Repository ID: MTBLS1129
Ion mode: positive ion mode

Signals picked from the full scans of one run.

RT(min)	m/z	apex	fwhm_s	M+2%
0.30	186.036	6.1e3	2	-
0.30	202.632	4.3e3	2	-
0.31	82.013	3.0e4	2	-
0.31	169.045	2.1e4	1	-
0.31	239.969	1.9e4	2	-
0.31	198.941	1.8e4	2	-
0.31	146.028	1.5e4	2	-
0.31	255.942	1.5e4	2	-
0.31	262.010	1.3e4	1	-
0.31	323.094	1.0e4	2	-
0.31	126.101	9.9e3	2	-
0.31	300.077	8.3e3	2	-
0.31	168.566	8.2e3	2	-
0.31	216.950	7.2e3	2	-
0.31	341.103	7.1e3	2	-
0.31	159.560	6.2e3	1	-
0.31	73.530	5.9e3	2	-
0.31	152.036	5.6e3	2	-
0.31	282.064	4.7e3	2	-
0.31	83.014	4.2e3	2	-
0.31	109.075	1.2e4	2	-
0.31	342.101	7.5e3	1	-
0.32	317.053	6.2e3	2	-
0.32	169.095	1.4e4	1	-
0.32	421.975	7.6e3	1	-
0.33	510.955	2.8e4	1	-
0.33	304.896	1.7e4	2	-
0.33	391.116	1.4e4	1	-
0.33	361.001	1.3e4	1	-
0.33	189.160	1.1e4	2	-
0.33	200.041	8.2e3	1	-
0.33	178.059	7.3e3	2	-
0.33	662.906	7.2e3	1	-
0.33	188.176	5.0e3	2	-
0.33	646.931	4.6e3	2	-
0.33	478.841	3.1e4	1	-
0.33	358.837	3.1e4	1	-
0.33	306.987	2.9e4	1	-
0.33	402.983	2.4e4	1	-
0.33	512.789	2.1e4	1	-
0.33	387.009	2.0e4	1	-
0.33	578.779	1.9e4	1	-
0.33	342.864	1.8e4	1	-
0.33	124.922	1.8e4	1	-
0.33	219.083	1.6e4	1	-
0.33	444.799	1.6e4	1	-
0.33	233.987	1.4e4	1	-
0.33	394.877	1.2e4	1	-
0.33	319.020	1.1e4	1	-
0.33	503.086	5.8e3	1	-
0.33	308.985	5.7e3	1	-
0.33	544.905	5.4e3	1	-
0.34	252.035	2.1e4	1	-
0.34	196.049	1.5e4	2	-
0.34	316.945	8.6e3	1	-
0.34	197.101	8.0e3	2	-
0.34	404.001	6.5e3	1	-
0.34	336.013	3.6e3	3	-
0.34	196.878	2.4e4	1	-
0.34	203.932	1.9e4	1	-
0.34	156.885	6.8e3	1	-
0.34	300.973	6.6e3	1	-
0.35	224.029	2.9e4	2	-
0.35	185.959	2.3e4	2	-
0.35	366.905	1.6e4	1	-
0.35	380.915	1.5e4	1	-
0.35	263.015	1.4e4	2	-
0.35	157.108	1.2e4	2	-
0.35	321.894	8.0e3	1	-
0.35	280.095	7.5e3	3	-
0.35	631.876	4.3e3	2	-
0.35	369.028	3.1e4	2	-
0.35	290.149	2.7e4	2	-
0.35	278.990	2.3e4	1	-
0.35	495.935	2.2e4	1	-
0.35	332.958	2.0e4	2	-
0.35	189.134	1.9e4	1	-
0.35	137.071	1.8e4	2	-
0.35	399.148	1.5e4	2	-
0.35	532.004	1.3e4	1	-
0.35	353.057	1.0e4	2	-
0.35	169.986	9.4e3	1	-
0.35	350.931	9.4e3	2	-
0.35	513.905	7.9e3	1	-
0.35	333.183	5.4e3	1	-
0.35	389.131	5.0e3	1	-
0.36	124.999	2.8e4	1	-
0.36	414.005	1.9e4	2	-
0.36	246.090	1.8e4	2	-
0.36	539.030	1.6e4	1	-
0.36	430.009	1.5e4	1	-
0.36	205.069	1.3e4	1	-
0.36	435.993	1.0e4	1	-
0.36	304.162	8.2e3	4	-
0.36	347.039	7.2e3	2	-
0.36	103.038	7.1e3	2	-
0.36	86.095	6.8e3	1	-
0.36	331.072	6.7e3	1	-
0.36	242.034	6.4e3	2	-
0.36	288.986	6.2e3	2	-
0.36	446.011	6.0e3	1	-
0.36	398.032	5.7e3	2	-
0.36	467.968	5.6e3	2	-
0.36	510.017	5.2e3	1	-
0.36	488.061	5.0e3	2	-
0.36	151.984	4.8e3	2	-
0.36	511.102	2.2e4	2	-
0.36	126.021	1.6e4	2	-
0.36	276.157	1.3e4	3	-
0.36	102.054	1.1e4	1	-
0.36	298.061	9.4e3	2	-
0.36	324.056	8.5e3	2	-
0.36	908.276	7.7e3	2	-
0.36	284.081	6.4e3	1	-
0.36	386.965	6.2e3	1	-
0.36	402.968	6.0e3	2	-
0.36	298.997	5.1e3	2	-
0.36	652.087	4.6e3	2	-
0.36	565.030	4.1e3	2	-
0.36	892.301	3.9e3	2	-
0.36	300.060	3.8e3	3	-
0.37	261.104	2.5e4	2	-
0.37	746.220	2.0e4	2	-
0.37	340.022	9.2e3	2	-
0.37	254.069	7.7e3	2	-
0.37	383.094	6.0e3	3	-
0.37	381.963	5.9e3	2	-
0.37	359.925	5.4e3	4	-
0.37	433.207	5.0e3	2	-
0.37	293.023	4.8e3	1	-
0.37	549.057	4.2e3	2	-
0.37	114.065	2.6e4	2	-
0.37	730.246	1.2e4	2	-
0.37	178.144	4.3e3	1	-
0.37	83.059	4.1e3	2	-
0.38	287.246	2.2e4	2	-
0.38	228.978	1.7e4	2	-
0.38	365.106	1.5e4	3	-
0.38	584.168	1.3e4	2	-
0.38	260.172	1.1e4	3	-
0.38	568.190	6.8e3	2	-
0.38	332.096	5.4e3	2	-
0.38	326.958	5.2e3	2	-
0.38	244.078	4.7e3	2	-
0.38	102.091	3.0e4	2	-
0.38	689.220	1.9e4	2	-
0.38	317.195	1.2e4	2	-
0.38	369.253	8.0e3	2	-
0.38	70.064	5.0e3	2	-
0.38	177.006	3.7e3	10	-
0.39	247.093	3.1e4	2	-
0.39	349.070	2.3e4	2	-
0.39	543.140	2.2e4	2	12
0.39	263.088	1.8e4	2	-
0.39	527.164	1.4e4	2	-
0.39	362.017	1.2e4	3	-
0.39	416.228	1.2e4	1	-
0.39	324.061	1.0e4	1	-
0.39	415.051	9.4e3	3	-
0.39	386.044	8.9e3	2	-
0.39	375.220	8.1e3	2	-
0.39	346.043	8.0e3	3	-
0.39	405.213	7.3e3	2	-
0.39	274.097	7.2e3	3	-
0.39	360.226	7.2e3	2	-
0.39	138.054	6.7e3	3	-
0.39	272.173	6.4e3	1	-
0.39	374.223	5.8e3	2	-
0.39	330.059	5.7e3	2	-
0.39	363.190	5.6e3	2	-
0.39	513.127	5.6e3	2	-
0.39	127.030	5.4e3	2	-
0.39	370.054	5.4e3	2	-
0.39	301.045	4.3e3	1	-
0.39	353.090	4.2e3	3	-
0.39	303.205	4.1e3	2	-
0.39	201.088	4.1e3	2	-
0.39	391.150	4.0e3	1	-
0.39	517.274	3.8e3	1	-
0.39	329.196	3.8e3	2	-
0.40	152.056	3.0e4	2	-
0.40	387.013	2.7e4	2	-
0.40	136.062	1.8e4	2	-
0.40	238.039	1.6e4	2	-
0.40	402.024	1.5e4	2	-
0.40	112.050	1.4e4	2	-
0.40	172.132	1.4e4	2	-
0.40	361.187	1.4e4	2	-
0.40	403.089	1.1e4	2	-
0.40	363.002	1.0e4	2	-
0.40	228.081	9.6e3	1	-
0.40	187.110	8.7e3	2	-
0.40	194.048	8.5e3	2	-
0.40	88.020	7.3e3	2	-
0.40	234.908	7.0e3	6	-
0.40	484.982	6.7e3	2	-
0.40	392.134	6.2e3	2	-
0.40	173.092	6.1e3	2	-
0.40	409.006	5.9e3	4	-
0.40	166.085	5.7e3	2	-
